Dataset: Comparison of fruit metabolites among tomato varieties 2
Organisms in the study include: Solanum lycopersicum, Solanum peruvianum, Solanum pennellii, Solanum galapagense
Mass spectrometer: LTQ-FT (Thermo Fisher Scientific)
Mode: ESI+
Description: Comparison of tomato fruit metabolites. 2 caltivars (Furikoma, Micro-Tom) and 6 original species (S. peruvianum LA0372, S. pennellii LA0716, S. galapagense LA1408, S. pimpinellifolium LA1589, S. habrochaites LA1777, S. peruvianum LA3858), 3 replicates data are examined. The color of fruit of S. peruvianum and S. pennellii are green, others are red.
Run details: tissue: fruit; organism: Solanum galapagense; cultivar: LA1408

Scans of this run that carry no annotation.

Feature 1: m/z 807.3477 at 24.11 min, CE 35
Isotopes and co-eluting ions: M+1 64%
[448.1816, 1%] [490.2267, 2%] [522.1223, 1%] [595.2068, 2%] [613.2910, 39%]
[644.5864, 1%] [645.2377, 14%] [652.1805, 5%] [684.0802, 6%] [731.2469, 1%]
[757.2496, 3%] [774.6709, 6%] [775.2869, 100%]

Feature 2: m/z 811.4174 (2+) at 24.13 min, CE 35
[308.2933, 2%] [439.2525, 1%] [456.2005, 1%] [626.1642, 1%] [657.7646, 1%]
[666.2543, 11%] [666.9404, 3%] [679.9282, 10%] [680.6619, 40%] [714.5386, 1%]
[722.8577, 10%] [723.6153, 4%] [727.7733, 2%] [728.4767, 3%] [736.9426, 100%]
[737.9433, 5%] [788.4990, 22%] [789.5490, 1%] [793.6159, 10%] [794.3904, 2%]
[802.1745, 4%] [994.3205, 2%] [995.3936, 3%] [1065.5020, 3%] [1066.4229, 6%]
[1067.5316, 2%] [1164.5006, 7%] [1165.5381, 14%] [1166.5693, 4%] [1221.5251, 3%]
[1222.5312, 5%] [1223.5264, 2%] [1359.7079, 1%]

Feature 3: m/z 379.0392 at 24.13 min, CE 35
[309.9187, 30%] [310.9466, 100%]

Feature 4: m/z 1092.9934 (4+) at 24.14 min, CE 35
[1011.4077, 6%] [1027.2952, 8%] [1029.1642, 8%] [1031.6672, 7%] [1036.0852, 23%]
[1048.6228, 15%] [1053.2667, 23%] [1055.8091, 21%] [1057.2935, 20%] [1060.0757, 49%]
[1064.4553, 44%] [1298.3457, 5%] [1303.0414, 9%] [1318.2161, 6%] [1320.1222, 6%]
[1332.2007, 6%] [1343.7312, 6%] [1347.4231, 7%] [1353.0140, 10%] [1364.2845, 5%]
[1369.2214, 10%] [1370.2421, 8%] [1372.0874, 6%] [1374.9753, 9%] [1375.6171, 15%]
[1381.1830, 62%] [1386.9576, 6%] [1396.3541, 6%] [1400.5334, 13%] [1407.5421, 13%]
[1409.1215, 9%] [1410.0038, 5%] [1412.9791, 34%] [1418.4043, 32%] [1419.0294, 100%]
[1419.7053, 7%]

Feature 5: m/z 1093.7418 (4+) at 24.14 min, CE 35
[1003.6208, 9%] [1032.0267, 21%] [1036.7043, 6%] [1044.8903, 5%] [1048.9368, 7%]
[1051.1670, 14%] [1052.9896, 8%] [1053.6144, 15%] [1055.7681, 23%] [1056.6238, 9%]
[1057.5325, 25%] [1060.3271, 33%] [1061.0177, 10%] [1064.7935, 35%] [1266.8049, 6%]
[1309.7258, 7%] [1323.4003, 7%] [1335.6421, 6%] [1337.8959, 7%] [1343.7770, 12%]
[1347.4420, 10%] [1357.7292, 6%] [1358.6068, 11%] [1359.6294, 6%] [1364.0964, 8%]
[1365.0669, 7%] [1375.6670, 29%] [1381.1852, 34%] [1381.8264, 52%] [1385.2236, 9%]
[1407.6392, 16%] [1409.7643, 8%] [1413.3235, 57%] [1414.1388, 6%] [1418.9116, 89%]
[1419.5323, 100%]

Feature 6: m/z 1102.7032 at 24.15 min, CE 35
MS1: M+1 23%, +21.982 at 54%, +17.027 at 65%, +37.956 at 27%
[339.2343, 5%] [485.3011, 15%] [486.2346, 22%] [487.2173, 4%] [505.2592, 3%]
[514.1351, 4%] [536.1479, 4%] [598.3859, 3%] [607.3058, 8%] [608.3535, 10%]
[633.3547, 2%] [638.5110, 2%] [647.4825, 23%] [648.3903, 29%] [665.2385, 80%]
[666.2925, 100%] [730.3896, 3%] [745.3154, 4%] [746.2878, 3%] [747.4210, 3%]
[817.2897, 2%] [835.3022, 4%] [860.3481, 2%] [874.8318, 3%] [876.4958, 2%]
[891.8347, 8%] [892.5159, 12%] [893.5023, 6%] [971.5177, 6%] [989.0621, 3%]
[989.7390, 4%] [1001.8190, 8%] [1044.4644, 19%] [1069.1746, 3%] [1074.5469, 7%]
[1084.3937, 42%]

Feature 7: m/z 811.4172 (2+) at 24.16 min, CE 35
[308.2397, 2%] [309.3235, 2%] [421.2955, 1%] [456.2869, 2%] [457.2737, 2%]
[538.3685, 1%] [666.2537, 15%] [667.1252, 2%] [671.6025, 1%] [680.2263, 40%]
[680.9160, 14%] [682.0394, 1%] [723.0309, 16%] [727.9984, 5%] [728.9330, 1%]
[736.9319, 100%] [737.9783, 3%] [780.4467, 1%] [788.5057, 23%] [789.5601, 1%]
[793.6221, 7%] [794.4598, 4%] [802.1385, 5%] [994.3248, 2%] [995.3688, 4%]
[996.4495, 1%] [1065.3879, 3%] [1066.4493, 7%] [1067.4187, 3%] [1164.5366, 8%]
[1165.5557, 17%] [1166.5607, 5%] [1221.5616, 4%] [1222.5558, 8%] [1223.5906, 2%]
[1359.5228, 2%]

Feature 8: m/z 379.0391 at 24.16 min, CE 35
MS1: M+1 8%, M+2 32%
[310.0519, 38%] [310.9509, 100%]

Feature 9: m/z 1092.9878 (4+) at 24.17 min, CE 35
[1023.2823, 3%] [1027.5768, 9%] [1028.9460, 3%] [1031.8699, 9%] [1047.2341, 4%]
[1048.9276, 4%] [1051.4915, 6%] [1053.1626, 8%] [1055.4587, 11%] [1056.0869, 8%]
[1057.5386, 11%] [1060.0923, 33%] [1064.4231, 24%] [1318.4448, 4%] [1328.4673, 4%]
[1330.4860, 7%] [1350.8412, 5%] [1361.9246, 5%] [1364.0844, 12%] [1366.5157, 6%]
[1369.6556, 5%] [1374.6335, 5%] [1375.2855, 13%] [1376.1583, 8%] [1381.1605, 45%]
[1398.1705, 4%] [1399.9517, 4%] [1401.5237, 5%] [1404.1986, 4%] [1406.5570, 5%]
[1407.9862, 4%] [1409.1726, 6%] [1412.8234, 12%] [1413.4553, 12%] [1418.2047, 10%]
[1418.8900, 100%]

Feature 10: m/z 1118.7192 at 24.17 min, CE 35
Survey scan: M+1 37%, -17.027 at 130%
[552.8207, 79%] [794.5556, 100%] [956.4880, 39%] [957.7064, 42%] [997.5641, 84%]
[1028.9875, 42%] [1068.3347, 72%]

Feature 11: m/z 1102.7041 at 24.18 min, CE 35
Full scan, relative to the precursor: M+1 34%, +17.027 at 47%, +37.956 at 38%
[339.2715, 8%] [340.1751, 4%] [357.2274, 5%] [367.3179, 3%] [373.3785, 3%]
[391.1566, 3%] [485.3502, 12%] [486.2753, 18%] [487.3577, 7%] [504.2530, 3%]
[505.3044, 4%] [536.8259, 6%] [607.2740, 8%] [608.2096, 13%] [633.3033, 2%]
[637.4781, 2%] [647.4923, 26%] [648.4514, 29%] [665.2186, 61%] [666.2869, 100%]
[713.4538, 2%] [746.3081, 5%] [779.3550, 3%] [834.3213, 4%] [835.4315, 4%]
[860.1071, 2%] [892.4341, 7%] [893.5006, 8%] [971.3793, 5%] [988.8276, 3%]
[989.4972, 4%] [1043.9011, 4%] [1044.5117, 18%] [1051.5500, 5%] [1083.9304, 4%]
[1084.6243, 50%]

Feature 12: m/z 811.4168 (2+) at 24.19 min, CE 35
[308.2490, 2%] [456.2979, 1%] [538.2606, 1%] [666.1476, 11%] [666.8882, 3%]
[671.5533, 1%] [679.8405, 10%] [680.5198, 43%] [681.4103, 4%] [682.4901, 1%]
[722.4953, 3%] [723.1578, 15%] [727.8683, 3%] [728.5518, 3%] [736.9146, 100%]
[737.9439, 5%] [780.6176, 2%] [788.4785, 23%] [789.5309, 2%] [792.7589, 2%]
[793.7787, 8%] [794.4567, 3%] [801.8037, 3%] [802.5119, 2%] [994.4208, 1%]
[995.3860, 3%] [996.3937, 1%] [1065.4648, 2%] [1066.5122, 6%] [1067.5391, 1%]
[1164.5621, 8%] [1165.5280, 15%] [1166.4731, 7%] [1221.4773, 3%] [1222.5914, 7%]
[1223.7216, 2%]

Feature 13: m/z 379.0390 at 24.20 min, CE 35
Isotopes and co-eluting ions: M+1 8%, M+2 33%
[309.9605, 33%] [310.9539, 100%]

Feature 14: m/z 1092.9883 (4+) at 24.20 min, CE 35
[1018.8894, 7%] [1024.6694, 5%] [1027.5598, 7%] [1031.8398, 9%] [1036.7544, 9%]
[1048.3969, 12%] [1051.0220, 10%] [1052.8688, 5%] [1053.4852, 17%] [1055.6101, 19%]
[1057.4362, 8%] [1059.8997, 54%] [1064.2981, 38%] [1065.0725, 5%] [1308.0354, 5%]
[1317.1248, 5%] [1322.1782, 9%] [1337.5007, 7%] [1343.3564, 7%] [1346.4635, 5%]
[1347.5575, 8%] [1352.3256, 7%] [1358.6682, 7%] [1364.2401, 8%] [1369.4736, 12%]
[1375.4635, 16%] [1381.0690, 65%] [1381.6991, 6%] [1384.6151, 8%] [1385.4475, 5%]
[1395.3007, 5%] [1400.4480, 8%] [1412.8615, 21%] [1413.7921, 5%] [1418.7448, 100%]
[1419.4733, 16%]

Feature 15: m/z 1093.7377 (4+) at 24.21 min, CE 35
[1023.6803, 5%] [1025.1035, 4%] [1032.1577, 9%] [1036.2302, 4%] [1048.6973, 5%]
[1049.3464, 10%] [1051.6687, 10%] [1053.3247, 10%] [1056.0486, 20%] [1057.2858, 10%]
[1057.8999, 8%] [1060.4659, 48%] [1064.6693, 36%] [1321.0795, 4%] [1323.7042, 5%]
[1327.6163, 4%] [1341.9233, 6%] [1343.3815, 9%] [1347.7850, 5%] [1353.3175, 6%]
[1362.4839, 7%] [1364.1942, 5%] [1365.0582, 4%] [1369.5861, 5%] [1370.5758, 7%]
[1375.4874, 18%] [1376.2286, 10%] [1381.5477, 44%] [1401.1575, 6%] [1404.5060, 5%]
[1408.1106, 8%] [1413.3307, 18%] [1414.1167, 11%] [1418.7891, 24%] [1419.4674, 100%]
[1420.4463, 4%]

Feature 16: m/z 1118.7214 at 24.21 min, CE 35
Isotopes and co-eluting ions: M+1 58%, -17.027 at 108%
[396.4008, 73%] [665.5001, 54%] [680.2081, 71%] [724.3968, 100%] [795.3177, 56%]
[894.2874, 52%] [1033.6257, 21%] [1090.6383, 50%]

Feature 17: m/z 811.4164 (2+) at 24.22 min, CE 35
[308.2754, 2%] [439.1393, 2%] [456.2283, 1%] [609.3689, 1%] [666.3206, 7%]
[667.0000, 3%] [671.8024, 2%] [680.2707, 43%] [680.9772, 15%] [723.0316, 14%]
[727.7885, 3%] [728.5812, 4%] [736.9247, 100%] [737.9477, 4%] [780.1199, 1%]
[788.5059, 20%] [789.4767, 1%] [793.3478, 5%] [794.1532, 6%] [802.3294, 2%]
[994.3533, 2%] [995.5241, 3%] [1065.4486, 3%] [1066.5186, 7%] [1067.4180, 1%]
[1137.5435, 1%] [1164.4856, 6%] [1165.5293, 17%] [1166.5946, 4%] [1182.5988, 1%]
[1221.4580, 3%] [1222.5345, 8%] [1223.5518, 2%]

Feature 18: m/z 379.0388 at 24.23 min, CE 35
[309.9498, 31%] [310.9565, 100%]

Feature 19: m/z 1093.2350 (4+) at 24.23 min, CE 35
[1007.4851, 3%] [1018.8146, 3%] [1021.7817, 3%] [1029.2693, 9%] [1031.5494, 4%]
[1036.4054, 4%] [1040.4921, 3%] [1046.7621, 4%] [1048.6372, 9%] [1050.5334, 9%]
[1051.5691, 4%] [1053.1719, 11%] [1055.7397, 19%] [1057.5736, 8%] [1060.0195, 26%]
[1064.3475, 24%] [1201.8879, 3%] [1305.4773, 3%] [1309.7163, 3%] [1313.6863, 3%]
[1328.4167, 6%] [1337.5929, 3%] [1343.6237, 8%] [1365.4794, 4%] [1375.3661, 24%]
[1381.1896, 37%] [1385.3612, 4%] [1400.5297, 4%] [1403.7126, 7%] [1407.3723, 6%]
[1409.5211, 4%] [1412.2834, 3%] [1413.0055, 27%] [1413.7546, 3%] [1418.7866, 100%]
[1419.7118, 4%]

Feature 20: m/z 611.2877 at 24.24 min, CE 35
[174.1473, 2%] [192.2297, 2%] [195.1167, 14%] [196.0795, 9%] [197.0600, 7%]
[224.1923, 2%] [225.1419, 2%] [236.1853, 8%] [237.2477, 5%] [303.2450, 3%]
[335.3253, 2%] [336.3720, 3%] [350.2369, 2%] [365.3019, 6%] [366.1621, 7%]
[367.2255, 11%] [368.1622, 3%] [369.2347, 7%] [370.1969, 8%] [381.2785, 2%]
[382.3092, 2%] [397.2426, 32%] [398.2478, 64%] [399.2533, 95%] [414.8251, 2%]
[434.9150, 3%] [436.1945, 5%] [437.1583, 7%] [438.2758, 16%] [448.2637, 16%]
[449.2492, 64%] [450.2928, 100%] [578.2537, 3%] [579.2958, 46%] [593.2232, 8%]
[594.2693, 6%]

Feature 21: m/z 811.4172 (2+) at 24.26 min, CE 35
[308.2567, 3%] [399.1173, 1%] [439.0853, 2%] [456.2207, 1%] [538.2505, 1%]
[555.2187, 1%] [556.1597, 1%] [626.2996, 2%] [666.1485, 11%] [666.8543, 3%]
[671.5773, 2%] [680.3286, 46%] [681.4604, 3%] [723.0347, 12%] [724.0817, 1%]
[728.1110, 6%] [729.0136, 2%] [736.9235, 100%] [737.8546, 4%] [788.4947, 19%]
[789.3580, 1%] [793.6425, 10%] [794.3278, 3%] [802.2978, 5%] [994.4368, 2%]
[995.5039, 3%] [1065.3821, 3%] [1066.4587, 8%] [1067.5046, 2%] [1164.4656, 7%]
[1165.5024, 15%] [1166.4513, 4%] [1221.4421, 2%] [1222.5011, 5%] [1223.5541, 2%]
[1359.6030, 1%]

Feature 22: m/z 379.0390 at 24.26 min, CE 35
[309.9882, 32%] [310.9945, 100%]

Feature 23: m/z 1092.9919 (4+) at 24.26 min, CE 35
[1031.6058, 20%] [1032.3057, 5%] [1036.1436, 10%] [1044.5159, 7%] [1048.7090, 13%]
[1051.6600, 4%] [1053.0150, 14%] [1055.3765, 11%] [1057.2371, 27%] [1059.9626, 47%]
[1064.2345, 35%] [1079.4714, 4%] [1304.6107, 4%] [1321.8700, 5%] [1324.4105, 5%]
[1326.5531, 5%] [1329.0535, 9%] [1331.0312, 5%] [1337.5219, 11%] [1341.4171, 8%]
[1346.6288, 4%] [1358.5940, 8%] [1363.6119, 13%] [1364.2384, 5%] [1369.1095, 16%]
[1370.1189, 5%] [1374.9196, 27%] [1375.6042, 10%] [1380.7971, 47%] [1390.0061, 5%]
[1401.0304, 9%] [1403.1307, 8%] [1406.8787, 13%] [1412.7853, 29%] [1418.4694, 100%]
[1419.1034, 52%]

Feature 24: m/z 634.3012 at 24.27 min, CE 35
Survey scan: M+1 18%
[291.2763, 1%] [308.1711, 4%] [349.2721, 2%] [366.2903, 1%] [367.3536, 7%]
[384.2615, 1%] [451.4008, 1%] [469.2752, 16%] [487.3033, 100%] [505.1404, 2%]
[559.3758, 2%] [598.2498, 12%] [616.1694, 9%]

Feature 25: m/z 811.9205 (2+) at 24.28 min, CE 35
[308.3086, 2%] [456.1003, 1%] [611.5883, 1%] [666.1722, 8%] [667.0439, 10%]
[671.8498, 1%] [680.3669, 32%] [681.0251, 31%] [683.2961, 2%] [722.6055, 6%]
[723.4105, 7%] [724.1163, 3%] [728.6465, 5%] [736.3082, 11%] [737.2367, 100%]
[737.9627, 22%] [788.9436, 20%] [789.9576, 2%] [794.1577, 11%] [802.6086, 5%]
[994.7236, 1%] [995.4980, 2%] [996.4877, 3%] [1065.6653, 2%] [1066.5021, 5%]
[1067.5923, 4%] [1068.5989, 2%] [1138.6384, 1%] [1164.4708, 5%] [1165.5889, 11%]
[1166.5225, 15%] [1167.5320, 4%] [1221.5767, 2%] [1222.5288, 3%] [1223.5715, 6%]
[1224.4688, 1%]

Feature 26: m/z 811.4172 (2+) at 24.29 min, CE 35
[308.3393, 2%] [439.1773, 2%] [456.3134, 1%] [612.3275, 1%] [626.2075, 2%]
[627.3863, 2%] [666.2736, 18%] [667.2659, 2%] [679.8235, 9%] [680.4711, 52%]
[681.4581, 5%] [722.8768, 11%] [723.6364, 4%] [727.9823, 8%] [736.7282, 100%]
[737.4191, 43%] [780.4834, 2%] [788.3336, 16%] [789.0429, 14%] [793.6708, 10%]
[794.4513, 3%] [802.1035, 5%] [994.4902, 2%] [995.3539, 4%] [996.4180, 1%]
[1065.3135, 3%] [1066.4729, 10%] [1067.3350, 2%] [1164.5706, 9%] [1165.5242, 18%]
[1166.5419, 5%] [1167.5775, 1%] [1221.4967, 3%] [1222.5649, 8%] [1223.3948, 3%]
[1359.6813, 2%]

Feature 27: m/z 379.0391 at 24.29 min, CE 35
[309.9809, 30%] [310.9959, 100%]

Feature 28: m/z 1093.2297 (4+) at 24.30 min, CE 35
[990.7811, 5%] [1022.9857, 6%] [1029.0394, 5%] [1035.2942, 6%] [1036.8240, 6%]
[1044.4120, 14%] [1048.6877, 13%] [1051.1541, 20%] [1052.3796, 7%] [1055.6075, 16%]
[1056.2158, 9%] [1057.4691, 15%] [1060.0042, 29%] [1064.4421, 28%] [1265.1427, 5%]
[1326.4315, 6%] [1328.8207, 9%] [1335.4486, 7%] [1337.4893, 14%] [1343.6527, 5%]
[1350.3954, 5%] [1363.5791, 5%] [1364.3395, 5%] [1366.6229, 6%] [1373.4484, 5%]
[1375.2186, 22%] [1375.9503, 6%] [1379.8041, 7%] [1381.2000, 78%] [1385.4364, 10%]
[1401.8647, 5%] [1407.1058, 9%] [1412.9004, 24%] [1413.5768, 6%] [1418.2117, 17%]
[1418.8423, 100%]

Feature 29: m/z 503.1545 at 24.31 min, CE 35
[171.0691, 8%] [177.1230, 5%] [194.9185, 14%] [217.2043, 7%] [220.9702, 9%]
[237.0813, 9%] [239.1447, 23%] [270.9272, 22%] [293.2642, 13%] [298.2681, 19%]
[322.7823, 5%] [327.1224, 9%] [328.0283, 10%] [339.2745, 20%] [340.7418, 21%]
[341.3555, 19%] [351.2769, 16%] [355.2540, 9%] [358.9716, 11%] [369.0421, 12%]
[372.1949, 6%] [374.0659, 27%] [384.2982, 6%] [400.7818, 100%] [405.3114, 6%]
[422.3099, 13%] [430.7017, 9%] [431.4404, 6%] [443.3302, 57%] [453.1277, 17%]
[457.1783, 20%] [467.4497, 70%] [485.2074, 63%] [485.9776, 38%] [487.7318, 57%]
[494.0464, 32%]

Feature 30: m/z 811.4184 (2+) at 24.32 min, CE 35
[308.1739, 3%] [439.2080, 1%] [456.1681, 1%] [538.3117, 2%] [666.2791, 13%]
[667.1652, 3%] [671.1542, 1%] [671.8800, 2%] [680.2501, 48%] [681.0613, 14%]
[682.4290, 1%] [714.5496, 1%] [722.8540, 12%] [723.5228, 5%] [727.7018, 2%]
[728.3727, 5%] [736.7626, 100%] [737.4420, 31%] [780.3127, 1%] [788.5092, 22%]
[789.3764, 2%] [793.2789, 5%] [793.9911, 6%] [795.0036, 1%] [801.9969, 4%]
[994.5683, 3%] [995.5930, 2%] [1065.4263, 5%] [1066.4744, 9%] [1067.5118, 2%]
[1164.5928, 11%] [1165.5068, 18%] [1166.5382, 6%] [1221.4377, 3%] [1222.5070, 7%]
[1223.5427, 2%]

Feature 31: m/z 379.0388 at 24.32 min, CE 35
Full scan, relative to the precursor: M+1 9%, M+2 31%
[310.0130, 29%] [310.9658, 100%]

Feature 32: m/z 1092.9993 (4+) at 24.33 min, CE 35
[1025.5035, 4%] [1027.7793, 4%] [1028.8916, 4%] [1031.8531, 9%] [1036.2736, 9%]
[1049.3221, 13%] [1051.0138, 6%] [1053.3649, 21%] [1056.0193, 28%] [1057.0220, 6%]
[1057.7009, 10%] [1060.3424, 35%] [1064.6072, 31%] [1065.3094, 11%] [1309.7684, 4%]
[1330.4119, 5%] [1332.2450, 8%] [1336.2290, 5%] [1338.0187, 6%] [1347.4742, 8%]
[1352.6128, 5%] [1362.3866, 4%] [1364.9368, 6%] [1366.0780, 7%] [1366.8796, 4%]
[1369.4973, 6%] [1375.2020, 10%] [1376.0109, 9%] [1381.1190, 31%] [1381.8103, 27%]
[1403.6768, 4%] [1407.2670, 9%] [1413.4684, 34%] [1414.2773, 4%] [1418.6587, 32%]
[1419.3087, 100%]

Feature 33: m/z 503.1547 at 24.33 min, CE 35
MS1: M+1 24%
[154.1290, 12%] [165.1267, 22%] [177.1168, 27%] [191.1039, 9%] [246.0549, 12%]
[254.8910, 41%] [260.1343, 18%] [261.0028, 15%] [265.0513, 56%] [272.0595, 14%]
[286.2186, 15%] [289.1003, 8%] [297.0826, 29%] [311.3051, 24%] [322.2143, 18%]
[326.6765, 11%] [341.3124, 38%] [364.1597, 25%] [367.3142, 36%] [380.7274, 12%]
[382.7052, 25%] [386.0573, 39%] [389.0732, 28%] [407.7206, 56%] [414.9857, 14%]
[416.4095, 21%] [417.0680, 74%] [421.4608, 21%] [433.1414, 18%] [437.3071, 100%]
[438.2839, 41%] [442.7209, 24%] [459.0650, 31%] [464.3414, 32%] [485.1571, 54%]
[487.2340, 18%]

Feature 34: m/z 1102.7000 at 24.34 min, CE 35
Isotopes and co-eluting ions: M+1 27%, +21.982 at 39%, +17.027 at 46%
[339.0485, 6%] [340.2084, 2%] [372.0593, 2%] [373.3249, 2%] [389.3123, 2%]
[391.3693, 2%] [485.2871, 11%] [486.3765, 20%] [487.3613, 5%] [504.1404, 4%]
[514.2004, 4%] [515.2357, 2%] [536.4396, 6%] [537.5732, 4%] [607.2073, 8%]
[608.2749, 7%] [632.4278, 2%] [633.3466, 5%] [647.3948, 15%] [648.3418, 23%]
[665.2654, 50%] [666.2838, 100%] [746.2472, 5%] [779.2943, 3%] [860.4277, 3%]
[891.7711, 3%] [892.5438, 3%] [893.3516, 8%] [971.5366, 3%] [989.6000, 5%]
[1043.7319, 3%] [1044.3336, 18%] [1069.3000, 5%] [1074.4391, 4%] [1084.4618, 48%]
[1087.1691, 4%]

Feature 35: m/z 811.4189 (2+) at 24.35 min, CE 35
[308.2759, 2%] [439.1757, 1%] [456.2523, 1%] [538.2325, 1%] [666.2424, 10%]
[666.9105, 5%] [671.2258, 1%] [680.2492, 43%] [681.0283, 15%] [682.7894, 1%]
[722.8237, 11%] [723.6043, 4%] [727.6472, 2%] [728.5064, 5%] [736.9416, 100%]
[737.8731, 7%] [788.2737, 18%] [789.0786, 10%] [793.6585, 11%] [794.5410, 2%]
[802.0978, 4%] [994.4186, 2%] [995.4313, 3%] [1065.3820, 4%] [1066.4773, 7%]
[1067.3595, 3%] [1137.3052, 2%] [1164.4351, 7%] [1165.5500, 17%] [1166.5197, 5%]
[1204.5868, 1%] [1221.7146, 3%] [1222.5460, 8%] [1223.6508, 4%] [1359.7340, 1%]

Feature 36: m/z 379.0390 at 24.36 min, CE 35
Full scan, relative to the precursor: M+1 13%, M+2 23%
[310.0011, 27%] [310.9741, 100%]

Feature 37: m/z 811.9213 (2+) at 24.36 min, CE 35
[308.3982, 2%] [439.1954, 2%] [456.3585, 2%] [533.5801, 2%] [611.5828, 2%]
[666.6797, 17%] [667.4760, 5%] [672.1598, 2%] [680.1411, 26%] [680.9359, 53%]
[681.9748, 3%] [723.2131, 16%] [723.8570, 5%] [728.5859, 10%] [736.6824, 34%]
[737.3271, 100%] [738.0360, 25%] [780.4514, 2%] [788.9283, 29%] [793.6986, 3%]
[794.4909, 12%] [802.5849, 6%] [995.3442, 4%] [996.4888, 2%] [1065.4619, 4%]
[1066.5221, 7%] [1067.5771, 6%] [1068.5330, 2%] [1164.5099, 5%] [1165.5839, 14%]
[1166.4912, 19%] [1167.5149, 3%] [1221.6012, 2%] [1222.6454, 5%] [1223.6328, 9%]
[1360.6290, 2%]

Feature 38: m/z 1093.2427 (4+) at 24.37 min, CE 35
[1023.1047, 7%] [1029.5146, 5%] [1031.5630, 6%] [1036.2126, 10%] [1049.0430, 12%]
[1051.0618, 5%] [1051.8372, 12%] [1053.2383, 8%] [1055.7076, 21%] [1057.1403, 6%]
[1057.7760, 26%] [1060.2185, 24%] [1064.7310, 39%] [1290.5275, 7%] [1307.5477, 6%]
[1314.8185, 5%] [1322.4572, 6%] [1343.3916, 7%] [1347.5851, 6%] [1353.1627, 7%]
[1360.0547, 6%] [1364.3478, 14%] [1366.4530, 13%] [1369.7594, 21%] [1375.4979, 31%]
[1376.4637, 6%] [1381.2306, 64%] [1381.9423, 6%] [1400.1774, 6%] [1403.6649, 6%]
[1407.1964, 13%] [1409.8662, 13%] [1412.8292, 17%] [1413.6328, 18%] [1418.7969, 100%]
[1419.4136, 61%]

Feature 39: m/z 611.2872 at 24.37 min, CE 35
[174.1473, 2%] [193.0732, 2%] [195.0670, 12%] [196.1767, 10%] [197.1983, 5%]
[224.2047, 3%] [225.1851, 2%] [226.2251, 2%] [236.2343, 7%] [237.2487, 4%]
[242.1512, 2%] [303.0222, 5%] [338.1179, 3%] [365.2543, 6%] [366.1879, 10%]
[367.2593, 10%] [368.1548, 5%] [369.2490, 10%] [370.2437, 6%] [397.1979, 34%]
[398.2677, 67%] [399.2176, 86%] [415.2502, 2%] [435.2846, 3%] [436.1451, 7%]
[437.1237, 7%] [438.2358, 13%] [448.2714, 24%] [449.2178, 51%] [450.2724, 100%]
[562.1782, 3%] [577.3455, 2%] [578.2740, 3%] [579.2514, 40%] [593.2039, 7%]
[594.2995, 6%]

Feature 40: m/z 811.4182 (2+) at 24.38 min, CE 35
[308.1815, 3%] [421.3877, 2%] [456.2454, 1%] [538.2609, 1%] [609.2874, 1%]
[665.8924, 5%] [666.6349, 18%] [680.3345, 50%] [681.0458, 14%] [682.2744, 2%]
[691.1105, 1%] [722.9811, 21%] [727.6844, 3%] [728.5883, 4%] [736.7563, 100%]
[737.5839, 31%] [781.1100, 1%] [788.4128, 25%] [789.3765, 2%] [793.6589, 11%]
[794.4798, 3%] [802.2429, 5%] [994.2993, 2%] [995.2863, 3%] [996.2812, 1%]
[1065.4272, 5%] [1066.4705, 7%] [1067.5005, 1%] [1137.5535, 1%] [1164.5756, 8%]
[1165.5966, 17%] [1166.5819, 6%] [1167.5330, 1%] [1221.6025, 4%] [1222.5223, 10%]
[1223.5621, 3%]
